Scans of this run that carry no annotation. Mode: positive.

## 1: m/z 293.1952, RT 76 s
130.9998 [10%], 142.1214 [11%], 159.9698 [12%], 160.1309 [100%], 161.1337 [19%], 162.1464 [10%], 174.9622 [12%], 179.0734 [11%], 179.1640 [12%], 183.1031 [10%], 185.9791 [13%], 199.9543 [17%], 200.9995 [11%], 208.0592 [14%], 213.9582 [13%], 214.9752 [10%], 215.0878 [17%], 219.0170 [11%], 221.8975 [11%], 230.9178 [10%], 232.1409 [13%], 234.9789 [11%], 237.8876 [12%], 239.0921 [13%], 254.0596 [15%], 273.2168 [36%], 291.1576 [17%], 291.1868 [10%]

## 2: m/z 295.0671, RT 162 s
95.0479 [28%], 95.0851 [25%], 112.0874 [24%], 121.0702 [28%], 131.0863 [29%], 147.0786 [25%], 149.0941 [39%], 160.1321 [99%], 160.9603 [27%], 161.0967 [39%], 161.1373 [55%], 177.0792 [36%], 201.0926 [29%], 217.0472 [48%], 222.0635 [26%], 235.0692 [26%], 237.0015 [33%], 247.0754 [32%], 251.0934 [41%], 252.0181 [25%], 253.1090 [36%], 269.0811 [25%], 280.1183 [31%], 282.8188 [27%], 293.0924 [36%], 293.1323 [71%], 293.1716 [84%], 293.2444 [100%]

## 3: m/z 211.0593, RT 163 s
109.1024 [93%], 119.0101 [69%], 120.0499 [99%], 124.0018 [75%], 137.0563 [100%], 138.0074 [69%], 142.0429 [88%], 145.0083 [100%], 149.0543 [74%], 151.0700 [87%], 152.9861 [75%], 155.0381 [91%], 156.0953 [79%], 167.9669 [76%], 170.0558 [82%], 171.0236 [78%], 173.1378 [82%], 177.0952 [85%], 180.0279 [88%], 181.0660 [82%], 183.0439 [71%], 185.0251 [78%], 188.0716 [69%], 191.0657 [85%], 194.0562 [69%], 194.9914 [76%], 207.0359 [78%], 209.0699 [90%]

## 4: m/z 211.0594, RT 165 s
91.0558 [40%], 92.0535 [42%], 111.9885 [44%], 121.0652 [64%], 123.0421 [41%], 123.0796 [40%], 124.9898 [40%], 127.0425 [44%], 133.0506 [41%], 134.9762 [40%], 137.0624 [44%], 139.0731 [40%], 140.0109 [44%], 143.0693 [44%], 149.0616 [68%], 149.0993 [79%], 152.9911 [45%], 157.0314 [49%], 164.0795 [49%], 164.9813 [43%], 165.0483 [100%], 165.0904 [44%], 167.0695 [41%], 168.0312 [46%], 169.0829 [46%], 177.0344 [52%], 183.0466 [48%], 209.0841 [44%]

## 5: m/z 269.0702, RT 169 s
91.0549 [48%], 103.0546 [52%], 105.0681 [65%], 121.0711 [46%], 123.0753 [68%], 133.0997 [63%], 137.0599 [74%], 140.0298 [46%], 147.0803 [53%], 149.0957 [100%], 153.0502 [60%], 163.0364 [66%], 163.0701 [82%], 165.0376 [46%], 165.1249 [65%], 175.0760 [47%], 175.1111 [55%], 177.0895 [82%], 181.0460 [51%], 193.0835 [46%], 194.0924 [51%], 197.1187 [46%], 221.1149 [56%], 225.0802 [48%], 249.1461 [66%], 267.0812 [59%], 267.1198 [47%], 267.1522 [50%]

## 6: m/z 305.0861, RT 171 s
97.0291 [17%], 117.0690 [16%], 133.0602 [15%], 151.0765 [17%], 152.9838 [15%], 153.0576 [18%], 157.0839 [16%], 171.9905 [15%], 175.0731 [19%], 179.0647 [22%], 179.1402 [16%], 180.0767 [16%], 185.0903 [17%], 191.1431 [15%], 221.1189 [15%], 223.0997 [15%], 225.0805 [16%], 225.1079 [33%], 226.0726 [17%], 241.9653 [15%], 247.1335 [18%], 249.1395 [22%], 257.1264 [15%], 267.1122 [15%], 271.1304 [15%], 277.0631 [16%], 283.0735 [28%], 303.1194 [100%]

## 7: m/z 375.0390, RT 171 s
103.0304 [41%], 107.0853 [57%], 112.0496 [40%], 121.1023 [100%], 135.1147 [83%], 136.1183 [55%], 149.0992 [52%], 162.1136 [40%], 165.0942 [39%], 173.1360 [55%], 175.0768 [59%], 203.0687 [39%], 208.0623 [39%], 215.0435 [45%], 217.0461 [53%], 217.0781 [41%], 221.0804 [43%], 221.1159 [39%], 225.0208 [45%], 233.0762 [39%], 233.1535 [45%], 243.0379 [39%], 279.1158 [43%], 285.0827 [45%], 315.0974 [64%], 335.1297 [41%], 359.1338 [54%], 373.2059 [46%]

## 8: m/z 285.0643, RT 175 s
121.0979 [50%], 121.8618 [41%], 133.1010 [35%], 135.0823 [39%], 138.0635 [44%], 139.0735 [35%], 151.0715 [40%], 159.1252 [33%], 163.1115 [35%], 177.1349 [33%], 177.1667 [38%], 191.9442 [35%], 193.1216 [39%], 203.0725 [36%], 205.1302 [100%], 209.0747 [51%], 211.0373 [35%], 219.0997 [59%], 219.1377 [41%], 221.0766 [35%], 231.1317 [34%], 235.0328 [36%], 239.0381 [33%], 247.1414 [56%], 257.2508 [36%], 265.1060 [33%], 283.1099 [46%], 283.1536 [82%]

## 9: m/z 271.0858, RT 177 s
108.0607 [43%], 131.0837 [41%], 135.0812 [45%], 138.0565 [41%], 149.0941 [48%], 154.0437 [44%], 165.0528 [44%], 165.0886 [68%], 167.0424 [41%], 175.0017 [57%], 175.0754 [43%], 177.0887 [71%], 178.1002 [48%], 182.1083 [66%], 193.1201 [100%], 195.0993 [71%], 199.0672 [44%], 205.0867 [64%], 207.0788 [41%], 213.1441 [41%], 217.1306 [43%], 223.0923 [44%], 232.0821 [81%], 233.0825 [43%], 237.1118 [40%], 243.1085 [48%], 269.1086 [50%], 269.1720 [41%]

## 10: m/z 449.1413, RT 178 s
113.0598 [8%], 135.0479 [5%], 135.0773 [5%], 143.0717 [6%], 163.0371 [5%], 205.0820 [5%], 221.0774 [4%], 223.0952 [6%], 235.2009 [4%], 251.1326 [6%], 292.1213 [5%], 314.0876 [7%], 315.1191 [8%], 317.1328 [7%], 318.1447 [4%], 319.1529 [7%], 347.1466 [4%], 359.1428 [5%], 363.1755 [4%], 373.1605 [7%], 389.2002 [4%], 403.1792 [9%], 429.1880 [5%], 431.2010 [16%], 432.2039 [7%], 446.1856 [6%], 447.1970 [100%], 447.2925 [25%]

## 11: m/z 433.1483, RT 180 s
115.0731 [17%], 147.0738 [13%], 158.0604 [13%], 161.0588 [13%], 190.0085 [13%], 191.0934 [12%], 199.0843 [12%], 205.0822 [12%], 229.0710 [15%], 245.1698 [15%], 249.0388 [13%], 250.0131 [12%], 256.0775 [13%], 265.1417 [22%], 273.0469 [12%], 273.1455 [12%], 277.0982 [13%], 281.0648 [13%], 281.0882 [12%], 307.1211 [12%], 316.0950 [13%], 331.0369 [12%], 361.0138 [13%], 387.1773 [18%], 414.1712 [17%], 417.2198 [16%], 418.1410 [12%], 431.2007 [100%]

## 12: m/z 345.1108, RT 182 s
125.0231 [52%], 133.0987 [47%], 150.0543 [84%], 151.0758 [47%], 152.1210 [46%], 155.0826 [61%], 155.1099 [49%], 157.0655 [90%], 159.0720 [48%], 159.0860 [57%], 187.1449 [85%], 202.1351 [50%], 219.1024 [47%], 221.0798 [46%], 223.0965 [83%], 227.1054 [66%], 239.1444 [54%], 241.0961 [57%], 249.1052 [59%], 249.1455 [75%], 260.1050 [47%], 265.1401 [66%], 267.1054 [52%], 275.1300 [47%], 275.1631 [75%], 329.1633 [50%], 343.0816 [100%], 343.1238 [89%]

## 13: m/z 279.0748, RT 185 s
97.0937 [23%], 105.0700 [23%], 111.0114 [26%], 121.0636 [29%], 128.0604 [28%], 133.1124 [23%], 135.0766 [35%], 145.1005 [42%], 150.0348 [28%], 165.0093 [24%], 169.0994 [29%], 172.0843 [23%], 173.0967 [39%], 189.0907 [38%], 193.0881 [31%], 199.1644 [23%], 201.0860 [35%], 217.1247 [29%], 227.1387 [27%], 231.0990 [47%], 235.1326 [49%], 236.0882 [24%], 245.1179 [30%], 263.1269 [54%], 277.1039 [30%], 277.1384 [58%], 277.1753 [100%], 277.2158 [31%]

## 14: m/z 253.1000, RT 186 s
111.0834 [17%], 113.0606 [15%], 121.0943 [18%], 123.0764 [21%], 127.0536 [13%], 133.0972 [24%], 135.0802 [28%], 135.1135 [22%], 137.0943 [15%], 145.0998 [19%], 147.1148 [15%], 159.1155 [25%], 161.0936 [17%], 163.1143 [24%], 165.0870 [18%], 167.1093 [16%], 175.1491 [32%], 177.1234 [14%], 179.0707 [15%], 186.0767 [14%], 198.0792 [14%], 201.1321 [14%], 216.0851 [13%], 217.1605 [52%], 234.1542 [23%], 235.1689 [30%], 251.1265 [27%], 251.1607 [100%]

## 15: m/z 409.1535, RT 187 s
109.0646 [70%], 143.0691 [40%], 149.0583 [61%], 151.1107 [40%], 159.0801 [50%], 161.0552 [37%], 167.1075 [44%], 195.1026 [46%], 197.0771 [35%], 209.1224 [40%], 211.1125 [46%], 215.1064 [35%], 235.0959 [35%], 247.1332 [47%], 261.1072 [35%], 289.1378 [50%], 312.1733 [41%], 325.1396 [35%], 346.1736 [36%], 349.2005 [35%], 363.1766 [59%], 365.1927 [38%], 373.2032 [64%], 374.2052 [45%], 375.2132 [40%], 391.2100 [100%], 393.2240 [48%], 407.2000 [71%]

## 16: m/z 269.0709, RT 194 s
105.0701 [52%], 111.0693 [76%], 121.0680 [51%], 121.1031 [53%], 128.0739 [57%], 129.0666 [69%], 139.1075 [59%], 140.0391 [55%], 145.0962 [55%], 151.0407 [57%], 151.0969 [86%], 163.0814 [65%], 171.0471 [53%], 171.1133 [82%], 172.1104 [66%], 173.1311 [57%], 179.0708 [53%], 179.1826 [66%], 182.1244 [58%], 201.0475 [76%], 203.0301 [57%], 207.1410 [100%], 209.0937 [53%], 219.1201 [59%], 237.1087 [59%], 250.0792 [60%], 267.0945 [86%], 267.1580 [93%]

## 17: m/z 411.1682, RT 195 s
153.0905 [37%], 163.0733 [34%], 165.0518 [28%], 165.0892 [24%], 185.0907 [42%], 197.0629 [24%], 215.1064 [33%], 219.0979 [27%], 229.1209 [30%], 231.1022 [28%], 233.1135 [89%], 238.1140 [29%], 279.1475 [24%], 317.1688 [26%], 331.1949 [37%], 333.0886 [29%], 349.1212 [30%], 358.2010 [25%], 368.0726 [37%], 369.0701 [59%], 371.0796 [100%], 372.0840 [30%], 373.0763 [65%], 391.2104 [33%], 393.2200 [42%], 395.2433 [30%], 408.2761 [24%], 409.2176 [74%]

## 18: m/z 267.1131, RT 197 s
97.9897 [42%], 109.0640 [54%], 109.1060 [50%], 121.0998 [58%], 135.0824 [100%], 137.8530 [43%], 144.0823 [46%], 147.0760 [42%], 147.1228 [43%], 162.0627 [41%], 165.0857 [58%], 169.1188 [42%], 173.0512 [71%], 173.0944 [50%], 173.1319 [41%], 189.0972 [53%], 193.0843 [44%], 193.1180 [42%], 194.1235 [42%], 201.0896 [62%], 219.0861 [69%], 222.0247 [45%], 229.0766 [46%], 231.1396 [50%], 249.1466 [78%], 251.2003 [47%], 252.1284 [49%], 265.1391 [45%]

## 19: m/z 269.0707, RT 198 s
105.0699 [15%], 121.1014 [13%], 129.0598 [13%], 131.0931 [14%], 141.1172 [13%], 151.1458 [12%], 163.0064 [18%], 165.0873 [22%], 167.0681 [12%], 177.1296 [14%], 187.0748 [12%], 189.0852 [21%], 191.0603 [14%], 191.1500 [12%], 204.0036 [12%], 204.0860 [12%], 205.0679 [12%], 206.0921 [12%], 207.0758 [16%], 208.0849 [12%], 213.1004 [13%], 216.0851 [13%], 219.1347 [14%], 221.0475 [37%], 230.1067 [24%], 239.1105 [14%], 267.0905 [21%], 267.1556 [100%]

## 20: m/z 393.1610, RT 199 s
119.0846 [42%], 121.0665 [34%], 147.0423 [37%], 157.1043 [51%], 159.1102 [35%], 175.1069 [41%], 179.1037 [33%], 185.0950 [35%], 191.1085 [36%], 193.0852 [32%], 201.0897 [38%], 215.1023 [42%], 217.0836 [40%], 233.1161 [47%], 275.1613 [40%], 309.1677 [31%], 311.1625 [44%], 313.0817 [69%], 315.0813 [37%], 327.1572 [51%], 331.1874 [42%], 345.1688 [38%], 347.2159 [32%], 359.2214 [38%], 375.2195 [40%], 377.2303 [31%], 391.0882 [67%], 391.2071 [100%]

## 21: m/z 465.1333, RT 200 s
167.0696 [34%], 189.0578 [31%], 207.0959 [28%], 217.0865 [32%], 217.1558 [25%], 219.0609 [37%], 219.0988 [26%], 233.1137 [72%], 257.1491 [44%], 261.0685 [22%], 271.0874 [22%], 277.1033 [22%], 279.1542 [31%], 293.1405 [24%], 296.1631 [22%], 309.0942 [29%], 321.1360 [25%], 331.1488 [26%], 335.1403 [38%], 358.2175 [22%], 362.6713 [23%], 367.1678 [24%], 381.0644 [23%], 405.1781 [25%], 447.2020 [27%], 462.1673 [22%], 463.1937 [100%], 463.2619 [76%]

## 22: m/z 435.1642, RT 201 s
178.0950 [10%], 179.0662 [8%], 195.1014 [10%], 199.1112 [11%], 219.0960 [14%], 223.0892 [8%], 233.1094 [9%], 247.1291 [14%], 248.1328 [9%], 256.1380 [10%], 265.1009 [10%], 273.1438 [21%], 275.1622 [10%], 276.1346 [10%], 289.1380 [12%], 301.1406 [12%], 347.1414 [13%], 353.1399 [12%], 355.1360 [8%], 373.2339 [8%], 387.1716 [15%], 388.1832 [9%], 389.1856 [16%], 390.1967 [8%], 415.2555 [8%], 417.2207 [14%], 432.2072 [18%], 433.2155 [100%]

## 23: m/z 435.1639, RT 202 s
191.0690 [6%], 221.1159 [8%], 247.1310 [8%], 261.1223 [8%], 273.1445 [14%], 274.1481 [17%], 275.1578 [7%], 302.1554 [7%], 303.1554 [9%], 317.1754 [10%], 331.1451 [7%], 347.1443 [14%], 349.1641 [6%], 353.1378 [9%], 355.0680 [11%], 359.1482 [10%], 375.1761 [7%], 389.1945 [16%], 390.1956 [7%], 404.2464 [7%], 416.2356 [6%], 417.2216 [17%], 418.2339 [6%], 419.1758 [7%], 419.2320 [9%], 432.2080 [13%], 433.0547 [7%], 433.2194 [100%]

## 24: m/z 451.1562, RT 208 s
151.1067 [18%], 167.0672 [32%], 209.1178 [15%], 210.0862 [14%], 215.0743 [15%], 221.0721 [19%], 223.0927 [21%], 277.1044 [18%], 279.1194 [18%], 287.1215 [17%], 291.1190 [34%], 304.1555 [16%], 305.1322 [32%], 307.1135 [17%], 317.1309 [43%], 318.1384 [22%], 333.1267 [34%], 337.1942 [15%], 363.1376 [42%], 371.2282 [17%], 373.1642 [16%], 403.1690 [16%], 404.1821 [20%], 417.2217 [22%], 431.2021 [20%], 433.2203 [19%], 448.1996 [18%], 449.2085 [100%]

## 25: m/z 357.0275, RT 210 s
105.0701 [3%], 109.0641 [2%], 111.0428 [3%], 119.0849 [3%], 123.1193 [2%], 132.0906 [2%], 137.0624 [3%], 145.0959 [2%], 149.0970 [3%], 194.0922 [3%], 218.0817 [2%], 240.1363 [3%], 243.0930 [3%], 251.1656 [2%], 275.1603 [100%], 276.1639 [19%], 277.1650 [7%], 279.1951 [3%], 290.1935 [3%], 291.1922 [4%], 294.0851 [2%], 295.1678 [2%], 299.1327 [2%], 313.0987 [3%], 313.1733 [4%], 355.0865 [32%], 355.1627 [4%], 355.2784 [3%]

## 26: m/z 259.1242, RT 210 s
83.9983 [53%], 105.0660 [49%], 113.0501 [52%], 117.0710 [51%], 119.0861 [52%], 131.0225 [56%], 137.0927 [67%], 145.0682 [68%], 154.0289 [75%], 156.0580 [45%], 159.1059 [52%], 175.8741 [45%], 177.8773 [53%], 178.9962 [49%], 190.1649 [48%], 197.9769 [56%], 201.0616 [46%], 201.1688 [54%], 209.1052 [64%], 211.1244 [48%], 218.0993 [53%], 223.1263 [47%], 227.0998 [47%], 229.1403 [57%], 239.0737 [48%], 249.0451 [63%], 257.1013 [60%], 257.1458 [100%]

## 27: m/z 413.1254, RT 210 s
102.9818 [53%], 121.0330 [44%], 137.0996 [43%], 142.0169 [46%], 151.0734 [63%], 155.0827 [48%], 157.0638 [44%], 165.0503 [63%], 173.1004 [47%], 177.0390 [44%], 177.0838 [45%], 180.0493 [48%], 199.1112 [58%], 200.1147 [46%], 205.0908 [44%], 255.1333 [100%], 265.1320 [77%], 284.1724 [47%], 295.0652 [81%], 297.0235 [44%], 317.0945 [53%], 319.1933 [73%], 333.1643 [58%], 337.0573 [53%], 347.1855 [59%], 393.2292 [53%], 397.1945 [58%], 410.2297 [55%]

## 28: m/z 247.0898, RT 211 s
91.0653 [41%], 100.1286 [46%], 104.0548 [41%], 134.0300 [46%], 135.1126 [43%], 157.1037 [39%], 160.1259 [47%], 164.0727 [47%], 176.0888 [50%], 180.0386 [40%], 185.0712 [63%], 185.1524 [48%], 187.0634 [40%], 188.0853 [47%], 196.0932 [59%], 198.0989 [57%], 203.1010 [51%], 212.0880 [57%], 213.1281 [41%], 216.0999 [39%], 218.0611 [54%], 227.1118 [41%], 231.1386 [45%], 232.1409 [43%], 237.8692 [44%], 245.0788 [100%], 245.1227 [47%], 245.1484 [53%]

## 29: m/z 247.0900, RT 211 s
119.0873 [55%], 124.0461 [54%], 130.0541 [61%], 133.9609 [52%], 136.9901 [65%], 143.0859 [76%], 146.0668 [64%], 147.0837 [63%], 147.9800 [65%], 149.0943 [54%], 151.0700 [62%], 155.0722 [55%], 158.9847 [63%], 159.1378 [54%], 161.1007 [60%], 161.1446 [55%], 165.1218 [54%], 173.0691 [57%], 176.0667 [57%], 195.0330 [54%], 196.0737 [57%], 201.0954 [56%], 201.1264 [100%], 205.0964 [57%], 208.0821 [63%], 209.7876 [57%], 245.0751 [81%], 245.1434 [95%]

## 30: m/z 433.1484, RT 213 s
177.0530 [19%], 207.0984 [28%], 208.1052 [15%], 243.0931 [17%], 245.1129 [15%], 247.0914 [16%], 247.1240 [20%], 251.1428 [14%], 275.1657 [16%], 277.1425 [16%], 299.1129 [25%], 301.1381 [19%], 303.1593 [20%], 313.0249 [17%], 316.1183 [15%], 331.1533 [42%], 335.1391 [15%], 345.1655 [17%], 357.0913 [16%], 359.1475 [26%], 373.2004 [21%], 387.2103 [25%], 413.1883 [22%], 415.2069 [20%], 417.2222 [25%], 419.2365 [15%], 430.1878 [19%], 431.2015 [100%]

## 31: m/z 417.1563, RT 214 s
107.0476 [10%], 127.9772 [5%], 135.0826 [5%], 173.0958 [5%], 195.0974 [20%], 196.0980 [5%], 215.0658 [6%], 244.1553 [6%], 255.1499 [9%], 291.0631 [5%], 299.1964 [5%], 329.1620 [6%], 333.1671 [6%], 335.0616 [6%], 337.0619 [6%], 341.6889 [6%], 357.1583 [7%], 357.2058 [11%], 368.1451 [6%], 371.1832 [10%], 381.2126 [6%], 381.2554 [6%], 393.1616 [7%], 397.1969 [6%], 398.8236 [6%], 401.2239 [8%], 403.2385 [7%], 415.2059 [100%]

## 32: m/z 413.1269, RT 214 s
111.0766 [60%], 139.0027 [64%], 139.0684 [52%], 154.1377 [55%], 161.0959 [63%], 162.1010 [59%], 175.0440 [52%], 179.1113 [63%], 187.1098 [63%], 193.0819 [55%], 205.0853 [52%], 207.0998 [100%], 208.9961 [60%], 211.1041 [59%], 213.1355 [72%], 239.1046 [63%], 247.1367 [54%], 259.1723 [57%], 264.1644 [54%], 269.1112 [66%], 273.1425 [63%], 335.1953 [61%], 336.1869 [58%], 344.1834 [58%], 350.1634 [53%], 369.1669 [62%], 399.2091 [57%], 410.7287 [53%]

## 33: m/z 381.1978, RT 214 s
91.0540 [72%], 93.0681 [61%], 119.0862 [53%], 133.0529 [59%], 139.1083 [61%], 144.0898 [75%], 149.0957 [61%], 155.0704 [65%], 163.0346 [62%], 163.0727 [64%], 173.0915 [58%], 215.1125 [67%], 223.0581 [55%], 239.1477 [67%], 246.0431 [55%], 259.1659 [62%], 291.1963 [69%], 297.0854 [59%], 301.1375 [55%], 303.1935 [81%], 304.2000 [100%], 305.0501 [62%], 321.6700 [54%], 322.1520 [56%], 330.2122 [55%], 335.1697 [61%], 339.1375 [66%], 379.2411 [72%]

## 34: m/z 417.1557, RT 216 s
67.0236 [10%], 106.0700 [9%], 120.0894 [9%], 123.1173 [8%], 124.0862 [8%], 149.0229 [7%], 153.0848 [8%], 161.0565 [7%], 169.0934 [8%], 169.1245 [7%], 189.1321 [9%], 196.1019 [11%], 209.1286 [8%], 211.0204 [7%], 211.0406 [8%], 213.1066 [8%], 227.1451 [8%], 237.1112 [8%], 246.1275 [8%], 292.1982 [8%], 300.1113 [9%], 309.9945 [9%], 371.1675 [10%], 372.1917 [9%], 379.1101 [9%], 399.2133 [12%], 406.2130 [8%], 415.2068 [100%]

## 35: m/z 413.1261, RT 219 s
105.0680 [50%], 129.0869 [67%], 161.1244 [50%], 175.0748 [69%], 193.0828 [51%], 209.1310 [52%], 215.1414 [49%], 233.1528 [52%], 245.0513 [50%], 251.1248 [79%], 252.0875 [70%], 255.1311 [57%], 257.1068 [55%], 261.1490 [59%], 272.1401 [51%], 283.1669 [49%], 316.1939 [50%], 335.1289 [100%], 335.2385 [53%], 337.0636 [59%], 352.2810 [79%], 357.2843 [64%], 364.1773 [50%], 369.1608 [74%], 387.2144 [50%], 394.0729 [50%], 410.2261 [50%], 411.2336 [55%]

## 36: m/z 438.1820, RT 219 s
80.0413 [30%], 112.9739 [28%], 139.0589 [27%], 141.0392 [32%], 151.0064 [31%], 163.1106 [30%], 177.0925 [28%], 220.1078 [30%], 222.1168 [26%], 223.1259 [26%], 231.0810 [26%], 245.1104 [26%], 251.0807 [52%], 263.1270 [26%], 265.1368 [41%], 285.0651 [27%], 303.1552 [47%], 305.1695 [39%], 349.1574 [100%], 350.1659 [41%], 365.1576 [32%], 403.1621 [27%], 417.2100 [45%], 419.0120 [28%], 419.2330 [42%], 424.3153 [28%], 435.1549 [28%], 435.2308 [59%]

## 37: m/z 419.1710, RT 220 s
145.0971 [6%], 148.1279 [6%], 166.0944 [13%], 177.0610 [8%], 177.1961 [7%], 203.1027 [12%], 219.0938 [10%], 220.1229 [6%], 222.1201 [7%], 255.1363 [13%], 261.1043 [7%], 290.1981 [7%], 291.1180 [7%], 309.0966 [9%], 331.1501 [11%], 331.2182 [8%], 337.0576 [18%], 343.1580 [7%], 355.2305 [7%], 357.0892 [7%], 371.1462 [7%], 371.1807 [14%], 395.6510 [7%], 399.4517 [7%], 403.1426 [7%], 416.2087 [18%], 417.0524 [26%], 417.2211 [100%]

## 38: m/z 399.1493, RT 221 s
111.0829 [46%], 145.0684 [55%], 145.1031 [50%], 163.1210 [45%], 171.0655 [48%], 179.1083 [45%], 181.0815 [52%], 209.1218 [50%], 213.0891 [45%], 217.1661 [48%], 243.0584 [55%], 248.1011 [46%], 253.1410 [51%], 255.1361 [51%], 259.1693 [61%], 266.1246 [49%], 271.0944 [50%], 291.1583 [53%], 293.2432 [45%], 299.2004 [100%], 315.0667 [57%], 319.1610 [52%], 347.0874 [47%], 350.9272 [48%], 351.2143 [48%], 357.2548 [49%], 379.2485 [61%], 397.2003 [67%]

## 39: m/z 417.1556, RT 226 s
119.0082 [9%], 119.0831 [26%], 135.0833 [11%], 135.1060 [10%], 181.0818 [14%], 218.0880 [13%], 227.0883 [9%], 227.9857 [10%], 232.1037 [11%], 248.1076 [10%], 259.1638 [50%], 260.1679 [10%], 261.1497 [9%], 285.1438 [10%], 295.1171 [11%], 295.1411 [10%], 305.0644 [10%], 331.1481 [22%], 341.0856 [12%], 355.2237 [18%], 371.1835 [15%], 372.1857 [13%], 372.2235 [10%], 399.2084 [12%], 414.1988 [16%], 414.2701 [17%], 415.0897 [12%], 415.2070 [100%]

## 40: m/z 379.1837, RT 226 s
107.0518 [12%], 131.0838 [32%], 145.1006 [13%], 153.0947 [11%], 165.0975 [11%], 169.1039 [13%], 172.0900 [12%], 173.0930 [32%], 187.0801 [11%], 199.1172 [11%], 207.1366 [17%], 215.1099 [16%], 227.1430 [12%], 229.1649 [11%], 233.1152 [15%], 239.1142 [13%], 239.1402 [15%], 251.0089 [11%], 261.1399 [29%], 279.1578 [100%], 285.1859 [15%], 287.1841 [11%], 298.9166 [12%], 305.2034 [15%], 317.1380 [11%], 335.1229 [11%], 361.2434 [16%], 377.2269 [25%]

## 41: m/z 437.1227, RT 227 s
123.0819 [15%], 131.0865 [25%], 167.0632 [25%], 175.1125 [18%], 188.0800 [16%], 191.1762 [15%], 195.0944 [19%], 215.0688 [17%], 228.0816 [16%], 261.1043 [29%], 271.0551 [16%], 278.1428 [16%], 281.0285 [16%], 282.1704 [15%], 291.1199 [48%], 292.1177 [16%], 303.1521 [28%], 305.0328 [16%], 305.1649 [21%], 318.2214 [15%], 333.1294 [15%], 349.1595 [38%], 351.1730 [36%], 373.2157 [16%], 419.2412 [27%], 434.2321 [17%], 435.1925 [20%], 435.2355 [100%]

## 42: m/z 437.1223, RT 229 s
115.0006 [24%], 121.0988 [22%], 124.0839 [35%], 170.1609 [22%], 180.0788 [23%], 193.0853 [31%], 205.0852 [24%], 218.0730 [22%], 219.1013 [22%], 225.1043 [22%], 235.0636 [22%], 259.1627 [29%], 277.1227 [23%], 285.0822 [22%], 289.1766 [22%], 292.9603 [23%], 298.1151 [23%], 305.1727 [32%], 347.1549 [22%], 359.2119 [23%], 408.6585 [24%], 417.2243 [33%], 417.2628 [23%], 418.2250 [34%], 419.2379 [44%], 434.2202 [41%], 434.2819 [42%], 435.2331 [100%]

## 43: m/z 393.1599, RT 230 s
147.0774 [33%], 147.0981 [31%], 149.0215 [38%], 149.0588 [36%], 169.0985 [31%], 173.0944 [27%], 177.0868 [37%], 193.1183 [42%], 205.0788 [33%], 221.1177 [37%], 223.1303 [47%], 243.1007 [35%], 249.1396 [34%], 262.1530 [29%], 285.1385 [34%], 289.1779 [33%], 313.1718 [29%], 315.1888 [35%], 329.1782 [47%], 330.6971 [31%], 347.1819 [77%], 359.2217 [52%], 360.2283 [28%], 373.2063 [44%], 375.2127 [43%], 377.2227 [39%], 390.1887 [30%], 391.2101 [100%]

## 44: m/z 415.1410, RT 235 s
99.9674 [25%], 135.0798 [100%], 153.0821 [26%], 169.1062 [29%], 170.9769 [29%], 198.1185 [26%], 212.0533 [26%], 216.1116 [30%], 217.0844 [32%], 219.0701 [26%], 243.1375 [29%], 251.1156 [30%], 275.1213 [45%], 285.1460 [31%], 289.1820 [26%], 295.0234 [36%], 297.0103 [80%], 297.2019 [29%], 299.0038 [67%], 303.2317 [26%], 311.0180 [27%], 355.0540 [27%], 355.2198 [32%], 365.2872 [31%], 370.1693 [38%], 371.1748 [44%], 413.1979 [39%], 413.2600 [42%]

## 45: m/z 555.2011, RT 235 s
105.0682 [7%], 108.0917 [7%], 109.0622 [7%], 109.1015 [6%], 133.1011 [6%], 135.1173 [8%], 145.0994 [9%], 149.1297 [7%], 176.0246 [6%], 202.0914 [18%], 203.0075 [8%], 203.1095 [8%], 209.1485 [12%], 228.1002 [8%], 241.1210 [7%], 285.0990 [7%], 289.1401 [100%], 289.1840 [13%], 290.1420 [17%], 291.1105 [8%], 305.0986 [6%], 318.2070 [7%], 323.1454 [10%], 376.9124 [7%], 400.0244 [6%], 424.3690 [8%], 502.2432 [7%], 511.1382 [7%]

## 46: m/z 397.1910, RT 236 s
129.0916 [35%], 131.0842 [62%], 167.0931 [38%], 188.0772 [36%], 192.0823 [41%], 193.1230 [36%], 208.0967 [35%], 209.1135 [100%], 223.1286 [52%], 225.1545 [49%], 239.1939 [37%], 271.1707 [43%], 275.1950 [43%], 276.1002 [40%], 279.1988 [38%], 297.1772 [46%], 309.1678 [74%], 328.0572 [40%], 331.1879 [64%], 349.1960 [45%], 353.0737 [36%], 361.2363 [57%], 362.2415 [40%], 363.2465 [43%], 377.2288 [51%], 378.2697 [36%], 395.1796 [48%], 395.2363 [40%]

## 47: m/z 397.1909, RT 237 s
115.0732 [17%], 135.0849 [20%], 149.1266 [18%], 152.0843 [17%], 185.0632 [19%], 236.1295 [22%], 245.1109 [20%], 245.1513 [17%], 248.1355 [17%], 259.1627 [24%], 271.1304 [30%], 275.1609 [23%], 297.1649 [17%], 299.2025 [17%], 301.1495 [19%], 309.1630 [60%], 319.2444 [19%], 321.9627 [17%], 333.2076 [23%], 336.2306 [17%], 341.0882 [20%], 351.1582 [17%], 351.2221 [28%], 361.2372 [35%], 379.2450 [20%], 395.1925 [22%], 395.2408 [21%], 397.1962 [100%]

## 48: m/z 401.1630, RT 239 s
137.0648 [12%], 142.0265 [13%], 151.1093 [16%], 151.1485 [17%], 158.0731 [13%], 159.0402 [12%], 167.1069 [12%], 171.1149 [12%], 185.0200 [12%], 187.1534 [12%], 210.1207 [11%], 223.1325 [12%], 233.1032 [11%], 239.0370 [11%], 252.0784 [11%], 255.0789 [14%], 275.0466 [12%], 281.1953 [13%], 327.6898 [12%], 328.9986 [12%], 349.2036 [14%], 357.1649 [36%], 371.1521 [11%], 385.2044 [12%], 399.1003 [12%], 399.1461 [45%], 399.2134 [100%], 399.2588 [20%]

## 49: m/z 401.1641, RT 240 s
153.0896 [31%], 176.9763 [30%], 187.1316 [32%], 189.0336 [32%], 203.1437 [31%], 211.9521 [30%], 218.0496 [32%], 218.1289 [32%], 225.0387 [32%], 270.1321 [32%], 271.1239 [33%], 294.1161 [33%], 294.1707 [32%], 302.1518 [31%], 306.1284 [36%], 313.2188 [35%], 316.8493 [33%], 321.2100 [32%], 324.2303 [34%], 329.1393 [33%], 345.2401 [64%], 357.1681 [74%], 358.1655 [55%], 360.6725 [38%], 371.1099 [31%], 382.0173 [33%], 399.2194 [100%], 399.3086 [39%]

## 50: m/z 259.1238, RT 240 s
101.9527 [58%], 105.0661 [49%], 133.0966 [51%], 144.0612 [51%], 151.1142 [47%], 155.0011 [62%], 164.0601 [53%], 165.0786 [54%], 169.0649 [55%], 171.1097 [52%], 187.0853 [56%], 187.1153 [64%], 190.0900 [60%], 192.0879 [47%], 200.0925 [52%], 205.1109 [68%], 214.9229 [51%], 217.0840 [48%], 224.0310 [51%], 225.1970 [58%], 236.9252 [72%], 237.0385 [48%], 239.1324 [52%], 242.0830 [72%], 243.0809 [54%], 257.0982 [54%], 257.1489 [67%], 259.1253 [100%]

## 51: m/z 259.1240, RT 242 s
102.0693 [20%], 128.9809 [21%], 134.9786 [22%], 137.0578 [28%], 144.8647 [18%], 147.0788 [22%], 163.1058 [19%], 163.1490 [24%], 176.9816 [33%], 188.0227 [22%], 189.0144 [26%], 199.1422 [18%], 199.9967 [19%], 200.1149 [23%], 201.1267 [23%], 201.1691 [18%], 203.1069 [23%], 209.0911 [27%], 214.1535 [20%], 217.1016 [20%], 219.1056 [18%], 230.1446 [21%], 231.1358 [22%], 235.1125 [19%], 237.9554 [20%], 242.0799 [19%], 257.1493 [100%], 257.2640 [21%]

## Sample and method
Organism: Cyanobacteria
Mass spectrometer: maXis
Preparation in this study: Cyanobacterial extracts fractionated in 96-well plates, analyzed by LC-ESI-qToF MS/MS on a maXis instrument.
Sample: method: LC-ESI-qToF MS/MS, maXis
Project: Cyanobacteria
